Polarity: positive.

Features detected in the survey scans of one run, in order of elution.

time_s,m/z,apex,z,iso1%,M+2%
253,158.004,2.9e1,-,-,-
253,117.935,1.2e1,-,-,-
253,111.986,1.6e1,-,-,-
253,169.973,1.2e1,-,-,-
254,613.150,9.1e0,-,-,-
255,100.506,8.9e0,-,-,-
255,171.992,1.2e1,-,-,-
256,145.929,1.6e1,-,-,-
256,581.141,1.3e1,-,-,-
256,110.015,1.0e1,-,-,-
257,112.951,1.0e1,-,-,-
257,169.980,9.1e0,-,-,-
257,529.047,2.6e1,-,-,-
258,595.796,1.6e1,-,-,-
258,636.241,2.0e1,-,-,-
259,651.082,2.5e1,-,-,-
259,945.630,1.2e1,-,-,-
259,130.008,1.2e1,-,-,-
259,111.984,1.4e1,-,-,-
260,186.954,3.5e1,-,-,-
260,339.071,2.7e1,-,-,-
260,169.978,1.6e1,-,-,-
261,186.960,3.2e1,-,-,-
261,679.352,6.1e0,-,-,-
261,611.164,2.5e1,-,-,-
262,159.965,2.0e1,-,-,-
262,115.966,1.8e1,-,-,-
263,114.973,9.1e0,-,-,-
264,105.035,2.4e1,-,-,-
264,202.090,1.9e1,-,-,-
264,114.968,1.2e1,-,-,-
264,784.147,2.0e1,-,-,-
264,449.113,1.3e1,-,-,-
264,139.980,7.1e0,-,-,-
265,756.171,3.4e1,-,-,-
266,820.200,3.2e1,-,-,-
266,842.106,2.4e1,1,83,-
266,102.090,8.1e0,-,-,-
266,1302.246,4.9e1,-,-,-
266,219.102,3.4e1,-,-,-
267,681.080,2.6e1,-,-,-
267,177.058,1.7e1,-,-,-
267,577.142,1.6e1,-,-,-
267,110.018,1.3e1,-,-,-
267,117.945,8.1e0,-,-,-
267,141.960,3.7e1,-,-,-
268,579.169,2.7e1,-,-,-
268,171.999,1.0e1,-,-,-
268,566.138,7.1e0,-,-,-
269,186.956,3.9e1,-,-,-
269,593.160,2.2e1,-,-,-
269,110.021,1.5e1,-,-,-
269,155.032,9.1e0,-,-,-
270,483.233,3.7e1,-,-,-
270,154.992,1.4e1,-,-,-
270,918.376,1.2e1,-,-,-
271,771.202,5.2e1,-,-,-
271,102.014,1.7e1,-,-,-
271,159.960,1.2e1,-,-,-
271,143.038,9.1e0,-,-,-
272,596.157,3.5e1,1,36,-
272,536.229,2.4e1,-,-,-
272,577.149,1.4e1,-,-,-
272,653.138,3.2e1,-,-,-
272,596.168,2.9e1,1,43,-
272,716.151,1.1e1,-,-,-
274,339.070,1.6e1,-,-,-
274,111.981,2.1e1,-,-,-
274,258.883,7.1e0,-,-,-
275,112.017,1.9e1,-,-,-
275,147.045,1.0e1,-,-,-
275,158.004,2.8e1,-,-,-
275,114.972,1.8e1,-,-,-
275,169.975,1.3e1,-,-,-
275,772.336,6.1e0,-,-,-
276,141.959,4.0e1,-,-,-
276,116.978,7.1e0,-,-,-
277,186.959,4.0e1,-,-,-
277,342.224,1.7e1,-,-,-
278,356.229,2.0e1,-,-,-
278,171.993,1.4e1,-,-,-
278,481.230,7.1e0,-,-,-
279,145.934,1.8e1,-,-,-
280,208.950,7.6e0,-,-,-
280,139.990,6.2e0,-,-,-
280,126.956,6.1e0,-,-,-
281,561.165,8.1e0,-,-,-
282,115.965,1.9e1,-,-,-
282,595.172,3.3e1,-,-,-
282,596.156,1.5e1,-,-,-
283,130.009,1.4e1,-,-,-
283,112.013,1.5e1,-,-,-
283,159.964,1.2e1,-,-,-
284,169.977,1.4e1,-,-,-
284,199.987,6.1e0,-,-,-
285,114.968,9.1e0,-,-,-
285,655.189,2.7e1,-,-,-
285,258.876,6.1e0,-,-,-
286,141.961,3.9e1,-,-,-
286,158.003,3.0e1,-,-,-
287,171.996,1.3e1,-,-,-
288,145.935,1.4e1,-,-,-
288,128.955,5.1e1,-,-,-
288,208.952,8.6e0,-,-,-
289,111.984,2.3e1,-,-,-
289,130.009,1.2e1,-,-,-
290,141.956,3.5e1,-,-,-
290,207.061,2.7e1,-,-,-
291,758.015,2.8e1,-,-,-
291,679.093,2.5e1,-,-,-
291,428.065,3.6e1,-,-,-
291,839.153,1.4e1,-,-,-
291,139.986,1.2e1,-,-,-
291,817.214,8.1e0,-,-,-
292,813.169,4.2e1,-,-,-
292,147.042,3.9e1,-,-,-
292,678.071,2.8e1,-,-,-
292,783.167,2.0e1,-,-,-
292,1596.325,1.9e1,-,-,-
292,117.955,6.1e0,-,-,-
293,795.129,3.7e1,-,-,-
293,1594.301,2.6e1,-,-,-
293,809.138,2.2e1,-,-,-
293,763.157,1.4e1,-,-,-
293,777.989,1.1e1,-,-,-
293,797.657,3.0e1,2,97,-
293,649.067,2.9e1,-,-,-
293,624.272,2.0e1,-,-,-
293,211.135,1.3e1,-,-,-
294,824.620,1.9e1,-,-,-
294,595.165,3.7e1,-,-,-
294,115.961,1.5e1,-,-,-
294,114.975,1.2e1,-,-,-
295,145.925,1.6e1,-,-,-
295,509.124,3.6e1,-,-,-
296,110.020,1.3e1,-,-,-
296,112.957,1.2e1,-,-,-
296,851.245,1.9e1,-,-,-
297,463.121,1.8e1,-,-,-
297,516.154,5.1e1,-,-,-
297,677.199,3.6e1,-,-,-
298,111.019,4.8e1,-,-,-
298,595.157,4.3e1,-,-,-
298,207.063,2.5e1,-,-,-
298,208.942,8.1e0,-,-,-
298,143.037,8.1e0,-,-,-
298,184.989,7.1e0,-,-,-
298,578.144,1.3e1,-,-,-
299,182.190,4.2e1,-,-,-
299,567.163,2.3e1,-,-,-
299,112.961,1.7e1,-,-,-
299,171.998,1.3e1,-,-,-
299,141.960,4.1e1,-,-,-
299,183.194,1.0e1,-,-,-
300,169.979,1.7e1,-,-,-
300,102.091,6.1e0,-,-,-
300,139.993,1.0e1,-,-,-
300,565.144,6.7e0,-,-,-
301,143.964,6.8e0,-,-,-
301,595.166,2.7e1,-,-,-
302,189.089,1.5e1,-,-,-
302,115.966,1.4e1,-,-,-
302,100.510,1.0e1,-,-,-
303,110.018,1.9e1,-,-,-
303,102.011,1.5e1,-,-,-
303,111.983,2.2e1,-,-,-
303,534.229,9.1e0,-,-,-
305,596.288,2.3e1,-,-,-
305,154.994,1.3e1,-,-,-
305,143.041,6.1e0,-,-,-
306,112.015,1.9e1,-,-,-
307,112.953,1.4e1,-,-,-
307,111.518,6.3e0,-,-,-
307,127.037,1.0e1,-,-,-
309,569.178,4.0e1,-,-,-
309,552.252,2.8e1,-,-,-
309,802.218,4.4e1,-,-,-
309,594.261,3.2e1,-,-,-
310,100.506,1.2e1,-,-,-
311,186.956,5.0e1,-,-,-
311,112.015,2.0e1,-,-,-
311,116.975,7.1e0,-,-,-
312,145.934,1.3e1,-,-,-
312,799.169,1.3e1,-,-,-
313,141.958,4.4e1,-,-,-
313,159.962,1.2e1,-,-,-
313,115.964,1.2e1,-,-,-
314,154.983,2.1e1,-,-,-
314,143.040,7.1e0,-,-,-
315,111.982,2.1e1,-,-,-
315,171.991,1.5e1,-,-,-
315,169.975,1.5e1,-,-,-
316,114.971,1.2e1,-,-,-
316,102.093,6.1e0,-,-,-
317,169.980,1.6e1,-,-,-
318,633.080,3.8e1,-,-,-
318,771.215,2.2e1,-,-,-
318,747.228,9.6e0,-,-,-
319,757.191,3.4e1,1,51,18
319,1041.170,2.5e1,-,-,-
